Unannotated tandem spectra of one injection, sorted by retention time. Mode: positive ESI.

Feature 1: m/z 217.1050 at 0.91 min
110.9638 = 12%; 183.0929 = 13%
199.0985 = 14%; 217.1067 = 100%

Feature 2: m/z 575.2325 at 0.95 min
163.1002 = 12%; 175.0285 = 13%
215.0581 = 12%; 233.0362 = 14%
233.0869 = 4%; 254.0883 = 4%
261.1118 = 33%; 267.0519 = 9%
293.0117 = 5%; 332.0818 = 8%
337.1089 = 70%; 338.1127 = 12%
338.4201 = 3%; 341.2224 = 9%
345.1841 = 6%; 365.0523 = 10%
365.1337 = 100%; 366.1182 = 9%
366.1562 = 10%; 391.0388 = 4%
424.2779 = 5%; 434.1108 = 15%

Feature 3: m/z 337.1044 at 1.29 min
97.0861 = 1%; 337.1046 = 100%

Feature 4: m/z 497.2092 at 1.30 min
154.8911 = 2%; 261.1160 = 8%
336.8163 = 6%; 337.0096 = 5%
337.0362 = 7%; 337.1040 = 100%
338.0580 = 6%; 338.0993 = 14%
338.1166 = 12%; 339.1135 = 5%
341.1255 = 3%; 355.1638 = 7%
439.2584 = 5%

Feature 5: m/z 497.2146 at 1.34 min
177.0430 = 7%; 183.0807 = 6%
217.0789 = 7%; 241.9949 = 2%
271.0564 = 4%; 287.0332 = 4%
337.1028 = 100%; 337.1771 = 4%
338.0603 = 17%; 338.1107 = 42%
339.1078 = 11%; 339.9339 = 2%
348.2635 = 2%; 354.0520 = 2%
451.1886 = 3%

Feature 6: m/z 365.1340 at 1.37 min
125.8625 = 28%; 244.1103 = 59%
245.0471 = 49%; 245.0693 = 100%
319.1455 = 80%; 342.1513 = 71%
347.2906 = 55%; 363.1998 = 58%

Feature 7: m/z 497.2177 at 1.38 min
183.0220 = 6%; 251.7771 = 2%
263.0843 = 3%; 325.2740 = 2%
332.8211 = 3%; 333.1271 = 4%
336.8169 = 8%; 336.9725 = 6%
336.9951 = 5%; 337.0677 = 50%
337.1024 = 100%; 338.0440 = 11%
338.1082 = 56%; 340.0454 = 4%
355.1968 = 8%; 421.1588 = 2%
425.0254 = 3%

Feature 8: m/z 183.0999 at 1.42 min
77.4756 = 2%; 147.0860 = 10%
181.1117 = 3%; 183.0988 = 100%

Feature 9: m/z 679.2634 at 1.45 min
260.1544 = 8%; 277.0223 = 3%
306.1759 = 3%; 309.2371 = 3%
311.0327 = 12%; 334.2182 = 3%
337.1076 = 73%; 338.1119 = 7%
339.0948 = 9%; 340.9791 = 3%
364.2646 = 3%; 365.0842 = 7%
365.1394 = 100%; 365.2087 = 3%
366.1139 = 20%; 366.1421 = 19%
366.9353 = 3%; 367.0984 = 8%
466.9644 = 6%; 600.5683 = 3%

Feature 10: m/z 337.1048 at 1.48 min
76.9573 = 46%; 179.0632 = 100%
285.9177 = 69%

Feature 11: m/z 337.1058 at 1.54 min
315.0436 = 5%; 337.1030 = 100%

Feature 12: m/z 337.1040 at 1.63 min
181.0919 = 100%; 313.0540 = 50%
329.1971 = 35%

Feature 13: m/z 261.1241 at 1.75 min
77.1074 = 39%; 109.1013 = 39%
167.0723 = 100%; 184.0505 = 89%

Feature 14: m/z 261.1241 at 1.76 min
124.8780 = 5%; 133.0950 = 11%
192.2025 = 4%; 233.0822 = 9%
261.1275 = 100%

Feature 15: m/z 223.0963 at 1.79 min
222.0824 = 14%; 223.0942 = 100%

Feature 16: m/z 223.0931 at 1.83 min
95.0791 = 9%; 127.1131 = 14%
159.9633 = 9%; 205.0754 = 16%
223.0912 = 100%

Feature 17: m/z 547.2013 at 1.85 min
162.8036 = 3%; 233.0557 = 8%
233.0893 = 10%; 249.0460 = 10%
288.1559 = 18%; 337.0320 = 11%
337.1046 = 100%; 338.0528 = 8%
338.1041 = 60%; 346.2138 = 9%
365.0841 = 13%; 365.1298 = 26%
366.1092 = 8%; 399.0900 = 8%
411.2997 = 4%; 478.6844 = 4%
506.1508 = 4%; 513.2125 = 12%
544.0609 = 9%; 544.1872 = 8%
545.2108 = 6%

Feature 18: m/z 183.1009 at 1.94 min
97.0672 = 100%; 125.0641 = 73%
137.1007 = 72%; 137.1444 = 76%
138.0975 = 69%; 165.0924 = 15%
177.9701 = 21%

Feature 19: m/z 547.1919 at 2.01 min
102.9032 = 9%; 160.9773 = 14%
234.0828 = 9%; 236.1045 = 12%
258.0721 = 11%; 273.0399 = 11%
291.0914 = 9%; 292.0651 = 10%
323.2091 = 5%; 329.0907 = 17%
337.0653 = 20%; 337.1051 = 100%
338.1099 = 37%; 365.1057 = 8%
408.4203 = 3%; 439.1632 = 4%
526.1419 = 12%

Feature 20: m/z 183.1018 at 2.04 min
93.0618 = 18%; 95.0839 = 21%
99.0265 = 19%; 127.0698 = 4%
129.1003 = 5%; 133.0465 = 16%
153.0306 = 10%; 155.0993 = 15%
159.9663 = 15%; 165.0827 = 21%
183.1005 = 100%

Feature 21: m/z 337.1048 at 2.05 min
224.9856 = 2%; 320.1751 = 3%
327.3141 = 3%; 335.2581 = 1%
337.1091 = 100%

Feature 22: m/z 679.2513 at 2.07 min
100.0380 = 4%; 145.0980 = 3%
173.8038 = 3%; 203.0677 = 2%
243.1110 = 3%; 334.9773 = 4%
337.0210 = 3%; 337.1037 = 60%
338.0833 = 5%; 338.1128 = 12%
364.9619 = 4%; 365.0653 = 7%
365.1359 = 100%; 366.0042 = 4%
366.0549 = 4%; 366.1358 = 34%
367.0711 = 4%; 367.1115 = 2%
409.1876 = 3%; 483.1525 = 4%
525.1838 = 3%; 547.1581 = 3%

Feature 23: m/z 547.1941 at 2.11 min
169.0158 = 8%; 181.0429 = 6%
191.0746 = 5%; 199.0927 = 5%
204.1454 = 6%; 214.9791 = 6%
232.9934 = 7%; 233.0803 = 10%
233.1543 = 8%; 234.0867 = 8%
235.1569 = 10%; 288.9926 = 3%
299.0189 = 8%; 307.0226 = 3%
326.2401 = 3%; 337.1035 = 100%
338.0948 = 24%; 339.1002 = 4%
367.1007 = 5%; 373.0769 = 6%
385.1219 = 5%; 397.4655 = 3%

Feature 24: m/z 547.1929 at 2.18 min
103.0292 = 5%; 139.0313 = 9%
163.0692 = 12%; 185.0761 = 11%
186.0760 = 11%; 227.0005 = 11%
232.9839 = 10%; 233.0829 = 10%
234.0822 = 7%; 260.9299 = 12%
295.0496 = 6%; 302.0469 = 11%
337.1003 = 100%; 338.1127 = 54%
339.0931 = 13%; 349.8976 = 3%
365.0113 = 4%; 365.0719 = 8%
365.1006 = 7%; 441.1770 = 15%
442.2204 = 9%; 455.0805 = 8%

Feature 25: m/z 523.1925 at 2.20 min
160.9890 = 18%; 161.0515 = 21%
175.9895 = 15%; 181.0523 = 18%
209.0692 = 23%; 221.1193 = 14%
251.1224 = 18%; 265.8808 = 19%
267.1132 = 28%; 281.1331 = 19%
285.1725 = 20%; 299.1313 = 11%
311.1967 = 32%; 319.0499 = 20%
325.1288 = 21%; 327.0738 = 11%
337.0750 = 37%; 337.1087 = 100%
338.0952 = 40%; 391.0809 = 12%
431.9531 = 27%; 521.1670 = 18%

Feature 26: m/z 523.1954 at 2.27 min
180.0788 = 5%; 195.9518 = 6%
208.9901 = 6%; 209.0216 = 6%
209.0841 = 19%; 226.0042 = 6%
309.1212 = 5%; 309.1537 = 5%
317.0854 = 7%; 336.9857 = 6%
337.0142 = 6%; 337.1092 = 100%
338.0377 = 7%; 338.0862 = 18%
338.1402 = 7%; 339.0774 = 5%
339.1532 = 6%; 355.1273 = 5%
358.1671 = 7%; 366.1381 = 5%
425.0690 = 6%; 451.2407 = 5%

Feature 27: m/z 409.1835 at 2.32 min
105.0363 = 8%; 183.0395 = 9%
193.0815 = 15%; 207.0687 = 5%
210.0474 = 8%; 211.0945 = 6%
216.9989 = 5%; 219.0788 = 7%
225.1607 = 5%; 233.0773 = 6%
277.0320 = 7%; 279.1756 = 9%
344.0568 = 8%; 361.0772 = 8%
363.1407 = 9%; 365.1122 = 14%
391.1204 = 8%; 407.1905 = 8%
409.1850 = 100%

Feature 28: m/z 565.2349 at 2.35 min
160.9935 = 5%; 176.1015 = 5%
181.0685 = 5%; 187.0690 = 4%
189.0857 = 7%; 209.1506 = 5%
225.1487 = 5%; 249.1079 = 5%
251.1241 = 100%; 252.1311 = 16%
309.1430 = 5%; 337.0781 = 5%
337.1095 = 27%; 338.0851 = 6%
338.1165 = 9%; 351.1489 = 5%
364.2621 = 7%; 365.0988 = 10%
366.1447 = 6%; 369.1264 = 5%
443.1332 = 4%; 563.2033 = 7%

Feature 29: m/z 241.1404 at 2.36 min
137.0895 = 9%; 141.0875 = 16%
175.1078 = 11%; 192.9357 = 5%
205.0904 = 12%; 205.1304 = 23%
207.1028 = 20%; 223.1277 = 13%
230.0450 = 12%; 241.1400 = 100%

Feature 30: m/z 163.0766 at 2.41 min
104.8781 = 6%; 105.0405 = 15%
107.1402 = 6%; 120.0811 = 18%
131.0476 = 13%; 137.0998 = 3%
163.0773 = 100%

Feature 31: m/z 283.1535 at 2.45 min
97.0663 = 9%; 109.0473 = 4%
109.0972 = 5%; 112.0665 = 5%
143.1115 = 5%; 149.1005 = 5%
163.1447 = 7%; 176.1505 = 6%
179.0904 = 4%; 189.1678 = 6%
191.1701 = 7%; 223.1364 = 5%
247.2473 = 5%; 248.2367 = 4%
251.1369 = 7%; 265.1352 = 10%
265.2522 = 6%; 267.1111 = 7%
267.1385 = 10%; 281.0835 = 10%
281.1295 = 5%; 283.1506 = 100%

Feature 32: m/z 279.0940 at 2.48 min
96.9990 = 46%; 97.0606 = 46%
161.0525 = 62%; 165.1064 = 60%
206.1671 = 25%; 219.1044 = 55%
232.0067 = 62%; 243.1482 = 46%
244.1669 = 75%; 262.0441 = 56%
263.0131 = 37%; 263.0765 = 42%
277.1444 = 100%

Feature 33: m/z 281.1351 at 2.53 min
109.0940 = 36%; 115.0596 = 22%
145.1074 = 25%; 154.1599 = 33%
157.0445 = 22%; 161.0757 = 16%
179.1477 = 20%; 183.1059 = 26%
220.1347 = 17%; 222.0978 = 21%
227.1989 = 27%; 241.0508 = 37%
247.2133 = 26%; 247.2550 = 27%
265.1367 = 100%; 265.2479 = 28%
267.0310 = 30%; 279.1212 = 28%

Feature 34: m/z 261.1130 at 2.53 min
101.0234 = 63%; 125.0908 = 66%
153.0857 = 69%; 163.1058 = 93%
207.1383 = 84%; 208.2446 = 16%
209.1100 = 71%; 219.0428 = 51%
225.1166 = 60%; 233.0269 = 43%
243.1283 = 100%; 244.0905 = 51%
245.1399 = 47%

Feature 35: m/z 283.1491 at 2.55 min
83.0849 = 8%; 103.0401 = 12%
109.0717 = 6%; 111.0304 = 11%
149.0977 = 7%; 153.9523 = 8%
161.1004 = 10%; 183.1071 = 8%
195.1673 = 7%; 205.0948 = 7%
207.0965 = 9%; 215.0633 = 7%
219.1534 = 7%; 221.1085 = 6%
223.0884 = 9%; 245.1170 = 8%
247.2393 = 13%; 265.1363 = 21%
265.2536 = 6%; 267.1260 = 7%
281.1472 = 7%; 283.1490 = 100%

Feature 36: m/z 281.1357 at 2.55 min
97.1059 = 51%; 109.0507 = 36%
111.0821 = 100%; 159.1050 = 56%
163.0668 = 45%; 165.0987 = 80%
183.1049 = 31%; 183.7973 = 17%
191.0669 = 51%; 195.0599 = 56%
195.0934 = 38%; 219.1294 = 52%
221.0909 = 27%; 230.0825 = 22%
247.1325 = 52%; 249.0392 = 71%
254.0426 = 31%; 263.1224 = 45%
263.2213 = 33%; 265.1386 = 46%
265.2508 = 50%

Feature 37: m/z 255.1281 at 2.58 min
97.0619 = 17%; 141.0962 = 16%
169.0005 = 21%; 177.0897 = 19%
195.0620 = 29%; 195.0952 = 100%
204.0841 = 22%; 212.0129 = 29%
212.1188 = 4%; 219.0582 = 13%
219.1466 = 16%; 231.1198 = 24%
238.2198 = 16%; 239.0933 = 19%
239.1341 = 21%

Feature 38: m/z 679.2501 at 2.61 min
149.1398 = 4%; 184.0688 = 3%
303.0540 = 3%; 309.0754 = 3%
337.0421 = 9%; 337.1047 = 52%
338.1108 = 11%; 340.1331 = 3%
361.1331 = 3%; 363.1503 = 6%
365.0562 = 4%; 365.1354 = 100%
365.9806 = 3%; 366.0928 = 4%
366.1347 = 23%; 367.1441 = 7%
367.1903 = 3%; 368.1437 = 4%
369.1479 = 3%; 397.2082 = 3%
437.1471 = 3%; 503.0616 = 3%

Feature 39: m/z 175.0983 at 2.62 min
103.0463 = 8%; 105.0719 = 11%
111.0770 = 10%; 112.0827 = 12%
129.0964 = 6%; 139.0726 = 9%
157.0576 = 10%; 157.0903 = 55%
159.1072 = 3%; 163.1943 = 4%
171.1212 = 4%; 175.0979 = 100%

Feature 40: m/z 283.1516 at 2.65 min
83.0874 = 45%; 95.0898 = 47%
113.0650 = 51%; 113.0811 = 69%
175.0925 = 52%; 177.1504 = 100%
191.0619 = 39%; 191.1126 = 38%
203.1067 = 38%; 205.0607 = 44%
208.9765 = 40%; 209.0718 = 62%
222.1154 = 32%; 223.1687 = 42%
231.0521 = 38%; 239.1219 = 38%
249.0659 = 94%; 249.1448 = 33%
265.0959 = 38%; 265.1575 = 75%
281.0775 = 50%; 281.1362 = 47%

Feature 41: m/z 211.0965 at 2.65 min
105.0299 = 32%; 149.0604 = 100%
150.0582 = 34%; 153.0923 = 19%
193.1341 = 36%

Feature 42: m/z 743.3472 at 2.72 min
185.0584 = 2%; 187.0772 = 3%
216.0776 = 4%; 233.1273 = 2%
237.1064 = 5%; 249.0480 = 10%
249.1120 = 100%; 250.0916 = 5%
250.1177 = 21%; 251.1119 = 11%
256.1085 = 2%; 267.0518 = 5%
267.1227 = 96%; 268.1214 = 7%
269.1331 = 3%; 270.0838 = 2%
293.0580 = 2%; 330.0788 = 2%
412.1565 = 3%; 469.1831 = 2%
535.1251 = 3%; 621.1901 = 2%

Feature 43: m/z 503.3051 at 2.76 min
89.0609 = 29%; 132.0781 = 8%
133.0892 = 34%; 165.0641 = 10%
175.0898 = 11%; 177.0799 = 10%
177.1126 = 51%; 179.1174 = 8%
187.0909 = 12%; 207.0902 = 9%
212.0945 = 9%; 220.1067 = 10%
221.1300 = 13%; 223.1377 = 8%
233.0772 = 12%; 283.1707 = 16%
291.1070 = 8%; 305.0730 = 9%
309.1867 = 10%; 459.2898 = 14%
460.2701 = 8%; 503.2992 = 100%

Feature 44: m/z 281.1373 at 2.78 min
97.0578 = 5%; 99.0473 = 4%
108.0842 = 5%; 109.0565 = 5%
125.0960 = 6%; 149.0608 = 3%
165.0717 = 4%; 165.0968 = 9%
167.1528 = 4%; 181.0829 = 4%
201.1079 = 4%; 223.0688 = 3%
225.1352 = 3%; 234.1493 = 4%
242.1113 = 3%; 247.2354 = 5%
262.0995 = 5%; 264.1155 = 3%
265.1182 = 3%; 265.2501 = 4%
279.1099 = 4%; 281.1366 = 100%

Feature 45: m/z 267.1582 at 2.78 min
101.0529 = 4%; 145.0610 = 5%
160.0862 = 3%; 161.0923 = 3%
189.0643 = 3%; 191.0772 = 4%
205.1304 = 5%; 207.0646 = 2%
209.1584 = 5%; 215.0329 = 3%
215.1279 = 3%; 221.1553 = 3%
249.0547 = 2%; 249.1134 = 18%
249.1535 = 4%; 250.0907 = 2%
250.1195 = 14%; 251.0933 = 1%
264.7870 = 3%; 265.0485 = 3%
265.1179 = 7%; 267.1555 = 100%

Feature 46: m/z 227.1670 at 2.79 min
100.0465 = 17%; 116.0651 = 38%
121.0193 = 18%; 123.0845 = 34%
127.1115 = 26%; 137.1023 = 19%
139.1114 = 26%; 150.1060 = 17%
155.0753 = 20%; 165.0329 = 16%
173.1068 = 22%; 173.1248 = 16%
180.1524 = 17%; 181.0307 = 16%
181.0502 = 18%; 191.1022 = 19%
208.1096 = 22%; 209.1183 = 28%
209.1521 = 100%; 212.1335 = 19%
221.0590 = 18%; 225.1355 = 20%

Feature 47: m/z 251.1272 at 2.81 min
93.0723 = 78%; 116.9561 = 53%
131.0405 = 59%; 137.0979 = 51%
149.9823 = 23%; 174.0645 = 49%
175.1436 = 100%; 176.1167 = 40%
183.1043 = 80%; 186.1040 = 56%
189.0594 = 59%; 245.1047 = 53%

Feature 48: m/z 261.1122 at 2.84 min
115.1074 = 9%; 123.1191 = 16%
130.0716 = 14%; 134.0430 = 9%
139.9102 = 5%; 151.0772 = 8%
154.8515 = 5%; 183.0951 = 33%
197.1136 = 7%; 207.0450 = 17%
207.1413 = 14%; 225.1460 = 21%
226.1244 = 13%; 227.1347 = 18%
235.0461 = 20%; 239.1337 = 11%
243.1231 = 13%; 243.1375 = 11%
243.1907 = 8%; 245.1148 = 19%
261.1155 = 100%

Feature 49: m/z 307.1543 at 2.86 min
101.0532 = 14%; 103.0419 = 11%
221.1192 = 9%; 233.0695 = 9%
243.1576 = 6%; 290.1309 = 7%
305.1054 = 7%; 307.1526 = 100%

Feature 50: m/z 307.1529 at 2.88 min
95.0348 = 8%; 109.0322 = 8%
175.0671 = 6%; 176.0927 = 12%
181.0511 = 16%; 183.1052 = 9%
187.0821 = 17%; 223.0911 = 12%
231.0674 = 10%; 231.1787 = 11%
277.0301 = 9%; 289.1330 = 20%
290.1006 = 8%; 291.1285 = 22%
291.1956 = 16%; 305.1172 = 7%
305.1847 = 11%; 307.1520 = 100%

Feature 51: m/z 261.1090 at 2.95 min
141.1296 = 74%; 160.0904 = 81%
165.0941 = 75%; 179.0949 = 51%
181.1010 = 49%; 221.0620 = 57%
225.0555 = 55%; 225.0968 = 49%
227.1683 = 88%; 243.1190 = 74%
244.1246 = 100%

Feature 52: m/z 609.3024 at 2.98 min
151.0642 = 2%; 207.1000 = 2%
249.1363 = 2%; 267.1557 = 100%
267.9467 = 3%; 268.1645 = 15%
285.1312 = 4%; 295.1677 = 3%
309.1689 = 5%; 337.1094 = 3%
351.1701 = 3%; 363.1446 = 3%
365.1387 = 27%; 365.2032 = 3%
367.1561 = 5%; 367.2008 = 6%
369.2462 = 3%; 396.0573 = 2%
399.0897 = 3%; 591.5207 = 3%
607.3397 = 2%

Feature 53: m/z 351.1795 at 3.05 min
95.0474 = 12%; 133.0887 = 8%
179.0777 = 9%; 181.1150 = 11%
191.0678 = 13%; 197.0476 = 14%
206.0670 = 10%; 230.1397 = 12%
234.0230 = 14%; 239.1340 = 11%
241.0701 = 8%; 264.9940 = 11%
273.0303 = 11%; 289.1844 = 8%
315.1591 = 13%; 334.1789 = 10%
335.0459 = 10%; 337.0831 = 10%
349.1309 = 9%; 349.2098 = 13%
349.2546 = 9%; 351.1808 = 100%

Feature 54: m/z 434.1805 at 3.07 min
107.0441 = 18%; 116.0846 = 23%
149.1005 = 17%; 209.0753 = 15%
210.1073 = 22%; 223.0708 = 16%
227.0507 = 18%; 233.0782 = 19%
234.0814 = 16%; 249.1167 = 16%
250.0789 = 24%; 253.1247 = 24%
268.0870 = 15%; 289.1485 = 15%
290.0782 = 20%; 337.1273 = 19%
356.1943 = 18%; 398.0677 = 22%
399.1711 = 19%; 416.0880 = 17%
416.1756 = 20%; 434.1811 = 100%

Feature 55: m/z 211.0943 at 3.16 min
95.0843 = 46%; 98.0640 = 38%
105.0331 = 65%; 124.0816 = 13%
129.9789 = 23%; 149.0431 = 49%
149.0625 = 100%; 154.0861 = 23%
162.0135 = 42%; 167.0752 = 36%
177.0837 = 38%; 182.0974 = 35%
193.1140 = 30%

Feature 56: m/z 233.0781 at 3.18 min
150.9690 = 2%; 182.1098 = 2%
191.0685 = 10%; 207.0373 = 7%
207.2665 = 3%; 217.9882 = 3%
233.0766 = 100%

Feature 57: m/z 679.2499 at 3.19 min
181.0465 = 5%; 259.0626 = 2%
303.0929 = 2%; 319.1259 = 2%
335.1555 = 4%; 337.0141 = 3%
337.0437 = 4%; 337.1101 = 42%
338.1160 = 13%; 339.1108 = 6%
351.1890 = 5%; 353.1615 = 3%
365.1390 = 100%; 365.1990 = 6%
366.1400 = 32%; 366.2064 = 4%
367.1482 = 3%; 367.1752 = 7%
367.2088 = 2%; 368.2159 = 2%
493.1324 = 2%; 677.2784 = 3%

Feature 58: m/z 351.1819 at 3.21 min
145.1023 = 14%; 151.0372 = 11%
153.0981 = 11%; 163.0345 = 13%
170.0600 = 13%; 195.0932 = 13%
199.1270 = 10%; 207.0987 = 10%
237.1035 = 13%; 256.1354 = 11%
282.1788 = 14%; 286.1017 = 15%
293.1814 = 14%; 303.1243 = 10%
313.0957 = 11%; 317.1775 = 11%
329.0330 = 10%; 335.1627 = 11%
349.1259 = 12%; 349.1635 = 48%
349.2064 = 18%; 351.1842 = 100%

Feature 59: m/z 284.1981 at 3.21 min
91.0537 = 64%; 104.0634 = 64%
125.0981 = 62%; 146.0916 = 67%
150.0695 = 67%; 153.1060 = 72%
173.1032 = 63%; 181.0818 = 76%
181.1303 = 80%; 181.1589 = 72%
183.1126 = 77%; 194.1372 = 62%
199.0997 = 62%; 214.1430 = 66%
224.1019 = 77%; 233.1236 = 64%
234.1597 = 92%; 247.1187 = 73%
247.2435 = 100%; 253.0789 = 63%
253.1813 = 74%; 255.9668 = 87%

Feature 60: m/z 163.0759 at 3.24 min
83.0319 = 11%; 105.0358 = 63%
107.0738 = 12%; 122.0170 = 9%
139.0823 = 4%; 163.0724 = 100%

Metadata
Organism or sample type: Homo sapiens
Instrument: maXis
Study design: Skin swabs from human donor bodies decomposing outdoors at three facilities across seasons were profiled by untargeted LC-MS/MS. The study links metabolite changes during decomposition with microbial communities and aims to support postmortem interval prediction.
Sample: clinical group: deceased; method: reverse phase C18, positive ESI, maXis II; treatment: decomposition of donor body outdoors; extract: 80% methanol; material: skin swab
Project: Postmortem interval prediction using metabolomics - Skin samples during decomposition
